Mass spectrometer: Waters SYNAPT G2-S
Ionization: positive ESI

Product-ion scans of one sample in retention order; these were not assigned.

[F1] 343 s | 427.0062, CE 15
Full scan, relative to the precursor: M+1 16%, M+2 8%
{"peaks": [[347.0494, 999], [427.0055, 294], [304.0869, 134], [348.0529, 101], [254.1700, 100], [305.0812, 53], [336.9523, 45], [250.1179, 41], [206.9731, 39], [132.0842, 34], [209.0557, 34], [324.9826, 33], [337.9878, 33], [349.0506, 32], [253.1422, 31], [255.1713, 31], [151.9970, 30], [214.0909, 30], [244.0575, 30], [290.2845, 29], [200.0721, 28], [302.0750, 28]]}

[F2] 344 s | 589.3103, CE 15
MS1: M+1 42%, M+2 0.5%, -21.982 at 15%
{"peaks": [[589.3096, 999], [341.0313, 722], [420.9906, 405], [336.1543, 256], [540.2852, 205], [323.0194, 176], [287.9991, 172], [582.1208, 172], [483.7511, 143], [342.0382, 139], [346.9340, 135], [440.0549, 135], [487.1121, 128], [194.1149, 124], [114.0675, 117], [315.1597, 113], [468.2067, 113], [503.5078, 113], [307.9948, 110], [315.7317, 106], [367.0799, 106], [514.9182, 102]]}

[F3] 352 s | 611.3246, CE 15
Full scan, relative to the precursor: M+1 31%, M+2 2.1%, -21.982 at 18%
{"peaks": [[611.3173, 999], [611.3304, 872], [378.2061, 673], [331.1754, 639], [474.2436, 639], [521.1549, 482], [230.1035, 460], [126.0580, 404], [137.0645, 381], [306.0838, 381], [468.5609, 381], [307.1573, 359], [354.0492, 359], [410.1079, 359], [560.2367, 337], [247.1229, 335], [109.1009, 325], [204.0276, 314], [274.0291, 314], [435.1175, 314], [435.0999, 303], [132.1053, 289]]}

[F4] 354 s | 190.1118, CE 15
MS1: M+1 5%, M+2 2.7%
{"peaks": [[153.9784, 999], [153.9576, 990], [146.0607, 628], [153.1186, 566], [115.1207, 460], [175.0981, 416], [107.0489, 389], [179.2058, 354], [126.0493, 345], [124.0853, 283], [112.9754, 274], [121.9609, 274], [135.0405, 274], [133.0137, 265], [145.8775, 256], [109.0610, 248], [176.8077, 248], [122.1656, 239], [173.0814, 239], [119.0882, 237], [123.0106, 230], [151.0578, 230]]}

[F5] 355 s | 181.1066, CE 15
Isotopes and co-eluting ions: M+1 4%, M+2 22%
{"peaks": [[155.0891, 999], [124.0535, 781], [105.0030, 636], [152.1613, 609], [151.0592, 424], [155.0844, 407], [166.0620, 397], [122.0607, 371], [164.1988, 368], [170.0750, 357], [154.0733, 355], [181.1055, 344], [117.0717, 331], [165.0691, 331], [168.0863, 291], [102.9453, 233], [164.0633, 225], [106.0620, 199], [153.0716, 199], [102.9321, 185]]}

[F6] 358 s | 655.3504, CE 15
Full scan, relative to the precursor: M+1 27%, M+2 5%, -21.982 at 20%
{"peaks": [[655.3495, 999], [444.2020, 44], [410.8744, 44], [506.3969, 37], [530.4219, 34], [559.3133, 34], [540.3429, 31], [229.9710, 29], [298.0520, 29], [283.1370, 28], [370.6748, 28], [560.5860, 25], [594.2313, 25], [617.1185, 25], [351.0577, 23], [370.2064, 23], [428.0149, 22], [456.1310, 22], [647.2495, 22], [162.1144, 22], [298.1633, 22], [328.0885, 22]]}

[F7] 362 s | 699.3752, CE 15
{"peaks": [[699.3749, 999], [606.3992, 49], [529.8184, 47], [640.2521, 44], [244.0746, 40], [533.6891, 39], [315.8981, 32], [203.9233, 31], [312.8316, 31], [285.7509, 30], [552.1838, 30], [504.5918, 29], [532.3511, 27], [617.1512, 27], [644.9312, 27], [270.2704, 26], [491.2422, 26], [524.6484, 26], [323.3828, 25], [250.9213, 25], [290.0824, 25], [488.9644, 25]]}

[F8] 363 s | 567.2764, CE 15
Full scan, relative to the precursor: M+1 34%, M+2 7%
{"peaks": [[567.2757, 999], [391.2465, 351], [455.8176, 115], [391.2367, 114], [393.2294, 92], [392.2506, 90], [373.2332, 70], [417.7284, 67], [324.0918, 62], [316.1061, 58], [365.1812, 56], [492.1641, 56], [347.1076, 53], [401.1064, 53], [323.6619, 51], [393.1192, 51], [499.6746, 51], [349.3727, 50], [428.7811, 50], [547.6961, 50], [526.3114, 50], [107.0499, 48]]}

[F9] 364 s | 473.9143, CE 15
{"peaks": [[210.0974, 999], [213.0970, 454], [343.9323, 397], [251.1745, 382], [390.7029, 382], [395.1486, 360], [210.0402, 345], [440.2279, 338], [210.1111, 316], [393.1581, 301], [142.0784, 287], [417.0637, 287], [157.0994, 279], [337.1245, 279], [391.2018, 279], [291.0849, 257], [419.1821, 257], [151.0789, 250], [455.2495, 242], [177.0926, 235], [258.1201, 235], [236.1111, 228]]}

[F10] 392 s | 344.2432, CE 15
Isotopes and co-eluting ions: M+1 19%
{"peaks": [[344.2470, 999], [147.1137, 787], [210.9970, 774], [101.0229, 746], [125.1000, 621], [129.0718, 621], [123.1214, 617], [205.8400, 594], [114.0691, 525], [197.0822, 525], [121.0647, 511], [149.9806, 511], [215.0513, 511], [225.1705, 511], [192.8938, 483], [152.9799, 470], [129.0518, 456], [224.1529, 456], [141.1216, 442], [243.0717, 414], [211.0258, 400], [116.0579, 400]]}

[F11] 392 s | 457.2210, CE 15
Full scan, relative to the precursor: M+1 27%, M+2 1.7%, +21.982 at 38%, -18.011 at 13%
{"peaks": [[281.1721, 999], [283.1882, 781], [227.1779, 168], [307.2079, 127], [185.1379, 125], [183.1147, 115], [303.1387, 83], [340.1125, 77], [345.1513, 74], [239.0606, 73], [381.1675, 70], [398.0920, 68], [283.1631, 64], [133.0995, 63], [205.1001, 60], [221.1317, 60], [204.0887, 59], [173.0567, 59], [263.1636, 59], [181.1002, 58], [197.1303, 58], [351.1982, 58]]}

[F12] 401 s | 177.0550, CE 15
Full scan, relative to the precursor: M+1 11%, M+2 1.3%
{"peaks": [[177.0520, 999], [117.0332, 929], [116.0603, 666], [104.9965, 561], [131.0835, 491], [135.0141, 403], [150.0654, 403], [120.0903, 386], [144.0955, 386], [163.1223, 350], [115.0538, 333], [155.0708, 333], [163.0330, 326], [151.0486, 315], [161.0189, 315], [106.0732, 274], [121.1012, 263], [104.0516, 245]]}

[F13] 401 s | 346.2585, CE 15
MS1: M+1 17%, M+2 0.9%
{"peaks": [[332.0530, 999], [289.0344, 450], [205.0514, 287], [112.9913, 255], [105.0705, 251], [331.0525, 207], [219.0909, 203], [131.0847, 195], [111.0027, 183], [177.0215, 183], [129.0693, 179], [149.0931, 179], [244.0387, 179], [119.0869, 163], [179.0412, 155], [123.9700, 151], [148.0872, 151], [234.0841, 151], [125.9882, 147], [322.2089, 143], [314.2205, 135], [196.7829, 131]]}

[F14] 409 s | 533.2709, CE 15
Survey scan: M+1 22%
{"peaks": [[533.2734, 999], [357.2393, 968], [359.1505, 820], [341.1689, 691], [186.0029, 583], [307.1539, 541], [202.1767, 510], [359.2195, 458], [341.2136, 427], [151.0786, 406], [294.2343, 406], [314.9966, 406], [358.2081, 406], [319.1997, 375], [169.0994, 364], [321.0029, 364], [345.1077, 364], [429.1297, 354], [445.2971, 354], [493.2657, 333], [342.1728, 322], [389.1070, 312]]}

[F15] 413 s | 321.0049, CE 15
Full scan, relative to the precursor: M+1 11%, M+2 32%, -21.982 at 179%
{"peaks": [[133.9832, 999], [140.9252, 933], [277.0764, 888], [237.0399, 866], [183.1171, 755], [234.9640, 755], [190.0744, 711], [172.8621, 644], [180.0864, 643], [131.0172, 622], [132.9053, 622], [163.0440, 622], [192.0338, 622], [235.1313, 622], [115.0548, 615], [233.0592, 599], [136.0888, 578], [139.0435, 555], [144.0818, 555], [184.0844, 555], [218.0856, 555], [169.0668, 533]]}

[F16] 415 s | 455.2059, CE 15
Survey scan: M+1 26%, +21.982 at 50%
{"peaks": [[197.0953, 999], [235.1153, 966], [165.0685, 765], [185.0943, 757], [171.1166, 660], [208.1199, 579], [117.0717, 539], [437.1906, 501], [243.1181, 499], [186.1004, 483], [212.1188, 475], [147.0817, 467], [325.1773, 459], [353.1715, 453], [222.1368, 451], [383.1845, 451], [207.1142, 443], [279.1724, 443], [221.1320, 435], [248.0981, 419], [281.1518, 403], [215.1082, 395]]}

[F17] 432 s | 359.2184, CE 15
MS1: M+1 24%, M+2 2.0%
{"peaks": [[359.2182, 999], [277.1135, 96], [205.0833, 82], [327.1529, 73], [233.0118, 71], [280.9900, 71], [319.1421, 66], [259.9486, 64], [144.0679, 62], [159.0511, 59], [253.8652, 55], [239.1154, 53], [293.1241, 51], [317.2008, 51], [160.0800, 50], [254.0635, 50], [302.1122, 48], [307.2086, 48], [127.0057, 46], [145.0301, 44], [314.2124, 43], [223.0607, 41]]}

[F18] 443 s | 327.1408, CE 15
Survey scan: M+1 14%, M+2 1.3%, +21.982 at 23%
{"peaks": [[207.0688, 999], [327.1402, 180], [208.0729, 118], [241.9503, 112], [139.0728, 105], [153.0742, 87], [238.1328, 87], [119.0174, 81], [223.0273, 80], [197.0642, 74], [209.1587, 74], [267.1112, 74], [123.1536, 70], [198.1022, 70], [101.9321, 68], [241.0372, 68], [198.9359, 66], [159.0486, 66], [227.0403, 65], [177.1010, 65], [208.1492, 65], [126.8607, 63]]}

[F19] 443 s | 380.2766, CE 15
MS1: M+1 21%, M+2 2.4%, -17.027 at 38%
{"peaks": [[380.2747, 999], [196.8391, 141], [231.2253, 125], [337.1571, 110], [160.8336, 96], [322.1064, 93], [293.1710, 85], [364.1583, 82], [152.9062, 82], [147.0768, 80], [362.2651, 76], [166.1057, 74], [223.0992, 74], [224.0344, 71], [257.1405, 71], [192.0431, 68], [175.0898, 62], [353.0707, 62], [183.9656, 59], [349.1597, 59], [181.0848, 59], [171.0833, 54]]}

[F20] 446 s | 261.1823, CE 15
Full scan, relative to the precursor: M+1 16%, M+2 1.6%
{"peaks": [[165.1270, 999], [191.0864, 914], [176.1092, 616], [115.0569, 553], [164.0524, 553], [181.1024, 425], [111.9694, 424], [128.0572, 417], [245.2238, 404], [182.0950, 383], [201.1322, 383], [157.1019, 380], [193.1019, 361], [167.0864, 319], [185.1335, 319], [227.1424, 319], [183.1153, 298]]}

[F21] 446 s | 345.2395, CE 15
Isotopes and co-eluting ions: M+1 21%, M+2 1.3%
{"peaks": [[249.0767, 999], [132.0826, 812], [229.0452, 812], [262.1701, 687], [178.9617, 645], [223.0277, 645], [157.0654, 624], [330.2175, 624], [162.0647, 603], [192.9611, 583], [229.1495, 562], [327.2324, 541], [194.0823, 500], [190.0305, 479], [277.0937, 479], [291.0427, 479], [203.0725, 478], [235.9868, 458], [241.2384, 458], [198.1542, 395], [194.0237, 375], [136.8687, 333]]}

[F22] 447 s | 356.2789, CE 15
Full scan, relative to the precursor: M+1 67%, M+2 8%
{"peaks": [[154.0325, 999], [145.9787, 983], [230.2399, 903], [175.0508, 870], [192.1396, 790], [345.7988, 774], [324.0209, 725], [162.9715, 677], [248.9176, 645], [149.1322, 628], [223.9879, 612], [325.2205, 612], [140.9113, 596], [213.0209, 580], [316.8186, 564], [100.8560, 528], [160.9688, 500], [166.0945, 500], [277.1054, 500], [339.0072, 500], [349.6926, 500], [168.0054, 484]]}

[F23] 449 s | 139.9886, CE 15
{"peaks": [[128.0607, 999], [101.0707, 340], [128.0642, 299]]}

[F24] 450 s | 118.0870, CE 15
{"peaks": [[118.0643, 999]]}

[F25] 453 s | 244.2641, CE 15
{"peaks": [[135.1157, 999], [142.0662, 872], [124.0888, 799], [119.9713, 763], [110.0718, 726], [117.0701, 636], [120.9739, 618], [155.0868, 599], [171.0102, 581], [201.0345, 562], [230.1055, 472], [244.2656, 472], [128.0621, 471], [183.0754, 418], [159.0579, 345], [200.1165, 345], [121.0309, 344], [180.0950, 327], [151.0079, 309], [159.1146, 309], [105.0699, 291], [135.0819, 272]]}

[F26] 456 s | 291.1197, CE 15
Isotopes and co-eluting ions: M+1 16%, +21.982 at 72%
{"peaks": [[121.0667, 999], [139.1835, 567], [205.1225, 530], [115.0530, 444], [282.9352, 444], [111.0445, 432], [145.0981, 431], [198.1014, 419], [237.0544, 419], [209.0842, 382], [191.1258, 358], [232.2184, 358], [274.1665, 358], [167.0847, 332], [191.0688, 324], [118.9196, 321], [120.0803, 308], [165.1626, 296], [285.1895, 296], [140.9140, 271], [252.7904, 271], [203.1044, 259]]}

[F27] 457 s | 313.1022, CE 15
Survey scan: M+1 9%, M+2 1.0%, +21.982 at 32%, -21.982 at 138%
{"peaks": [[313.1035, 999], [269.1128, 774], [170.1023, 759], [218.1058, 669], [251.1839, 506], [175.1452, 491], [217.9939, 491], [131.0525, 446], [105.0698, 402], [187.1488, 402], [214.9109, 402], [302.2089, 402], [213.1326, 387], [141.0705, 372], [296.0198, 372], [177.0606, 357], [179.0671, 357], [156.0874, 342], [279.1796, 327], [185.0590, 312], [195.1221, 312], [186.1377, 298]]}

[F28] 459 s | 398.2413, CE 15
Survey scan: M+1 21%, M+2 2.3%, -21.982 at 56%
{"peaks": [[398.2414, 999]]}

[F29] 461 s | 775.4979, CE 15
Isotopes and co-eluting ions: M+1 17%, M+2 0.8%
{"peaks": [[398.2395, 999], [462.8508, 528], [638.0602, 517], [747.7772, 505], [317.1717, 425], [430.8532, 425], [611.6938, 413], [558.7909, 402], [293.6958, 356], [642.7606, 356], [468.1068, 333], [372.7336, 310], [287.1637, 299], [557.3382, 287], [676.5934, 276], [742.3139, 276], [460.9660, 264], [633.2394, 264], [436.7921, 253], [729.1439, 253], [177.0172, 241], [305.0857, 230]]}

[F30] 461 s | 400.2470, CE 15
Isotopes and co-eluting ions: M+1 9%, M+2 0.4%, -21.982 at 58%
{"peaks": [[400.2475, 999], [255.0401, 381], [287.1584, 329], [288.1379, 295], [263.8361, 286], [223.1516, 269], [129.0720, 260], [116.9591, 251], [384.2261, 251], [266.1096, 243], [395.2437, 234], [345.4019, 208], [333.1713, 199], [223.0023, 191], [381.2917, 191], [185.1322, 182], [147.0429, 173], [189.0947, 173], [155.0130, 165], [291.7178, 165], [205.0396, 155], [183.0518, 139]]}

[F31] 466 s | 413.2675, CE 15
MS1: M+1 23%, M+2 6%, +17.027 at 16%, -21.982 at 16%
{"peaks": [[341.0644, 999], [287.0896, 795], [273.9544, 772], [380.1312, 772], [205.1240, 681], [344.2063, 568], [140.8957, 522], [163.1167, 522], [310.1429, 522], [179.1550, 500], [379.0596, 500], [379.1216, 477], [230.1168, 449], [123.1173, 428], [222.9084, 409], [360.2238, 409], [372.1682, 409], [381.0814, 409], [190.2374, 340], [218.9578, 340], [107.0852, 318], [277.2220, 318]]}

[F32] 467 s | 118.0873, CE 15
{"peaks": [[116.0321, 999], [100.8678, 983], [115.0336, 435], [106.0957, 413], [104.9776, 387], [106.8490, 338], [103.0141, 289], [108.8738, 258], [115.8731, 258], [109.0995, 252]]}

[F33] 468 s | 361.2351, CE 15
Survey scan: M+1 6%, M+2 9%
{"peaks": [[253.1372, 999], [239.1346, 733], [202.1673, 716], [323.1544, 599], [248.1030, 483], [184.8868, 450], [254.1152, 383], [288.3372, 366], [330.2516, 350], [217.8689, 333], [282.7440, 333], [305.0857, 333], [140.0636, 316], [169.0988, 316], [186.0208, 316], [361.2328, 316], [165.0203, 300], [173.0973, 300], [260.9650, 300], [200.0090, 283], [144.9903, 279], [196.1439, 266]]}

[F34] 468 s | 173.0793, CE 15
{"peaks": [[134.0654, 999], [159.0778, 954], [131.0847, 908], [158.0708, 863]]}

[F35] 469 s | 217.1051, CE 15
{"peaks": [[124.0519, 999], [162.0354, 755], [179.1521, 644], [105.0717, 618], [163.0747, 528], [123.0907, 508], [202.1183, 488], [132.0877, 444], [157.0615, 444], [203.0944, 444], [119.0701, 422], [156.0836, 377], [158.9979, 355], [182.0628, 353], [172.9890, 333], [107.0863, 311]]}

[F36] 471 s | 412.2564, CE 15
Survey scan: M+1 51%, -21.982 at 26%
{"peaks": [[412.2570, 999], [338.0519, 43], [101.1328, 39], [275.8580, 39], [354.6794, 39], [272.0891, 37], [355.9930, 34], [210.1165, 32], [328.7168, 30], [122.8600, 29], [131.8604, 28], [315.1406, 28], [213.9696, 28], [246.0130, 26], [376.7145, 26], [370.8888, 25], [330.1789, 24], [335.1430, 24], [318.7549, 23], [390.8387, 23], [370.3784, 23], [390.0067, 23]]}

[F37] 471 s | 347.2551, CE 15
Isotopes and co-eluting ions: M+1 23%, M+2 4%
{"peaks": [[347.2546, 999], [276.2007, 132], [145.0981, 120], [198.2308, 112], [345.6953, 103], [178.0801, 92], [291.9467, 86], [280.1774, 83], [201.0812, 83], [288.1721, 80], [305.9091, 80], [152.9733, 57], [273.1436, 57], [107.0500, 54], [146.8112, 54], [244.0895, 54], [291.1559, 54], [296.7272, 51], [273.0530, 49], [317.2085, 46], [115.0960, 43], [265.1057, 43]]}

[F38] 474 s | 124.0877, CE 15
{"peaks": [[124.0866, 999]]}

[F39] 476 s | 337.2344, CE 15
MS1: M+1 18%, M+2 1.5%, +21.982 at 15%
{"peaks": [[337.2349, 999], [173.0183, 467], [337.2296, 429], [115.9034, 389], [238.8928, 346], [252.9251, 325], [290.7265, 311], [225.1606, 304], [223.9521, 297], [114.0731, 283], [144.1539, 276], [264.8737, 276], [166.0438, 261], [283.9212, 261], [334.7848, 261], [203.8195, 254], [267.8736, 254], [250.2985, 247], [280.7812, 240], [180.0392, 233], [194.0539, 233], [174.8919, 226]]}

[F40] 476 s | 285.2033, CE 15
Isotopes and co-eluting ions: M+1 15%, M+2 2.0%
{"peaks": [[285.2023, 999], [182.1082, 151], [143.0886, 145], [130.1232, 133], [212.8494, 114], [183.1170, 80], [227.7820, 77], [115.0556, 68], [133.1018, 61], [172.0479, 61], [136.9318, 59], [137.0775, 59], [156.9801, 56], [170.1041, 56], [181.1010, 56], [174.8670, 52], [164.9736, 46], [175.8553, 46], [201.0910, 46], [204.9091, 46], [216.1005, 46], [239.2269, 46]]}

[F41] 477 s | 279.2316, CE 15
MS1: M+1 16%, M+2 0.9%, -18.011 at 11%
{"peaks": [[201.0470, 999], [134.0987, 370], [221.2637, 239], [173.0539, 218], [185.0484, 208], [226.7693, 208], [202.0518, 188], [139.8870, 167], [166.0663, 167], [234.1526, 112], [260.2346, 101], [147.0336, 96], [177.2220, 91], [268.0982, 86], [158.0403, 86], [224.0241, 81], [274.2695, 71]]}

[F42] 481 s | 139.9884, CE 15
{"peaks": [[116.0590, 999], [100.2660, 740]]}

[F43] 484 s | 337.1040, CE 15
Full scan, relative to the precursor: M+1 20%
{"peaks": [[321.2553, 999], [211.1493, 627], [148.0831, 516], [143.0859, 483], [189.9983, 361], [304.0128, 328], [158.1044, 322], [247.2649, 316], [133.1026, 313], [145.1028, 305], [322.2574, 300], [241.1943, 294], [182.1104, 278], [303.0035, 278], [164.7957, 255], [186.8736, 255], [239.1758, 255], [105.0694, 255], [147.0842, 250], [190.9773, 250], [211.2300, 250], [203.0808, 244]]}

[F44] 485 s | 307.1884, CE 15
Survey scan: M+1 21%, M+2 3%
{"peaks": [[181.0849, 999], [198.1445, 740], [292.3050, 592], [178.1193, 555], [171.0004, 500], [234.2130, 444], [159.8938, 426], [129.0891, 314], [289.2527, 296], [158.9009, 278], [279.1479, 278], [273.0656, 259]]}

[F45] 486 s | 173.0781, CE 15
{"peaks": [[145.0847, 999], [131.0849, 486], [128.0642, 405]]}

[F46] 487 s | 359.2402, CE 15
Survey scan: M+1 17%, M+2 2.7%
{"peaks": [[359.2394, 999], [255.1544, 8], [322.3403, 8], [270.8985, 8], [133.9849, 7], [157.9002, 7], [260.1132, 7], [312.8159, 6], [117.0650, 6], [340.7202, 6], [113.1311, 5], [175.9900, 5]]}

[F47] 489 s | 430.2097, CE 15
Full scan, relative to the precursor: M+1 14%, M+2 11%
{"peaks": [[392.3914, 999], [197.1367, 856], [344.8333, 666], [270.9796, 642], [259.2115, 571], [184.8867, 500], [316.0905, 500], [430.2155, 500], [113.1066, 428], [256.8452, 428], [389.0626, 428], [240.1072, 357], [345.2845, 357]]}

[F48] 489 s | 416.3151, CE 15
{"peaks": [[176.8519, 999], [206.0703, 395], [342.8497, 395], [267.2122, 349], [181.1142, 325], [331.0920, 325], [281.2982, 279], [170.9941, 267], [402.4008, 267], [329.2081, 256], [142.0733, 229], [397.2376, 221], [159.1163, 209], [196.0826, 197], [178.9034, 196], [165.0926, 186], [295.8900, 186]]}

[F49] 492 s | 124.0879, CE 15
{"peaks": [[109.0516, 999]]}

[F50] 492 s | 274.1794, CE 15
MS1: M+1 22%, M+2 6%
{"peaks": [[115.0922, 999], [128.0640, 733], [191.0332, 633], [196.1089, 566]]}

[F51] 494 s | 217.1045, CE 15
{"peaks": [[149.1327, 999], [175.1447, 440], [195.9196, 339], [119.0840, 305], [179.0860, 305], [161.1075, 254], [217.1073, 254]]}

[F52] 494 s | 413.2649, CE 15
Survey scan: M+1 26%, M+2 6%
{"peaks": [[124.0834, 999], [173.1331, 962], [155.0841, 709], [152.1748, 667], [369.8326, 645], [229.0837, 612], [308.8659, 612], [159.1150, 580], [300.7652, 580], [158.1083, 548], [256.9919, 548], [185.8911, 515], [118.9652, 483], [325.2817, 451], [381.1540, 451]]}

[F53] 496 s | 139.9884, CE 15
{"peaks": [[129.0558, 999], [106.6349, 799]]}

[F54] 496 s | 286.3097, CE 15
{"peaks": [[164.9251, 999], [286.3078, 871], [187.0087, 845], [194.8678, 717], [159.0800, 615], [153.0937, 538], [158.8905, 538], [240.2267, 538], [204.0604, 487], [215.1393, 410], [230.1942, 384], [268.2922, 384]]}

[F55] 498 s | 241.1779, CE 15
{"peaks": [[131.0830, 999], [157.1046, 762], [215.0885, 552], [171.0832, 446]]}

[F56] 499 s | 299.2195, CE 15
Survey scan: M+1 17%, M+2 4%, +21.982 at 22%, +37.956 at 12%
{"peaks": [[293.8463, 999], [231.8999, 899], [132.0826, 879], [203.7799, 784], [293.8379, 722], [130.0661, 707], [187.0595, 707], [262.2521, 707], [282.8633, 707], [113.9637, 688], [178.1352, 669], [252.7617, 650], [261.2741, 650], [153.0670, 612], [200.0682, 612], [195.1258, 593], [133.1347, 571], [158.0649, 555], [170.8031, 555], [296.1739, 555], [212.0458, 536], [234.0354, 536]]}

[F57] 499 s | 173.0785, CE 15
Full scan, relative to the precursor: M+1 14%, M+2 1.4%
{"peaks": [[143.0884, 999], [133.0627, 870], [131.0873, 774], [148.0164, 735]]}

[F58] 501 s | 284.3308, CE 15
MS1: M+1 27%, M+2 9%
{"peaks": [[284.3297, 999], [127.9093, 408], [243.1312, 408], [109.1057, 384], [200.1185, 288], [147.0793, 250], [201.1213, 228], [200.9261, 202], [115.9683, 192], [241.2352, 192], [123.1197, 180], [212.1329, 180], [130.0646, 168]]}

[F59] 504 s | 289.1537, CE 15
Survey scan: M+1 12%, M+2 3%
{"peaks": [[219.8953, 999], [133.0755, 531], [101.9462, 500], [151.1223, 500], [115.9308, 478], [252.0345, 468], [210.1944, 436], [183.0682, 414], [158.1986, 404], [218.8777, 393], [125.1554, 372], [129.9348, 351], [192.1350, 351], [214.2442, 351], [160.8856, 340], [174.1066, 340], [249.2602, 340], [272.8103, 340], [283.9175, 340], [119.0482, 330], [152.0498, 319], [249.7385, 319]]}

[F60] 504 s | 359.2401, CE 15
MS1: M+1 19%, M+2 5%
{"peaks": [[359.2409, 999], [222.9071, 101], [100.0646, 92], [303.2335, 85], [273.1878, 82], [333.2508, 75], [335.1047, 73], [313.1712, 68], [344.0942, 68], [176.1155, 59], [238.1243, 59], [138.8180, 54], [217.9203, 47], [220.0833, 47], [333.7717, 47], [344.2279, 47], [351.0524, 47], [175.1958, 45], [239.1277, 45], [255.2923, 42], [263.2081, 42], [312.7207, 42]]}

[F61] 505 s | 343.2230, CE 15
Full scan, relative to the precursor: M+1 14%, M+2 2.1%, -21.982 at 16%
{"peaks": [[241.2316, 999], [138.9258, 899], [334.1549, 819], [262.7445, 699], [183.0991, 679], [128.0498, 659], [240.2347, 599], [237.1148, 500], [326.8384, 440], [149.0677, 420], [120.0786, 380], [145.8926, 340], [215.1410, 339], [329.8801, 300], [288.1071, 280]]}

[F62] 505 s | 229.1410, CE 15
{"peaks": [[176.0586, 999], [156.0687, 967], [159.9748, 709], [229.1430, 709], [150.8424, 644], [160.0490, 612], [214.1190, 612], [149.0740, 607], [121.0767, 566], [160.0862, 516], [187.0991, 516], [135.0464, 483], [201.1077, 483]]}

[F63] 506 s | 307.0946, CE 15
{"peaks": [[105.0693, 999], [131.0890, 999], [171.0803, 956], [237.0947, 782], [279.0572, 782], [197.0428, 652], [288.1585, 652]]}
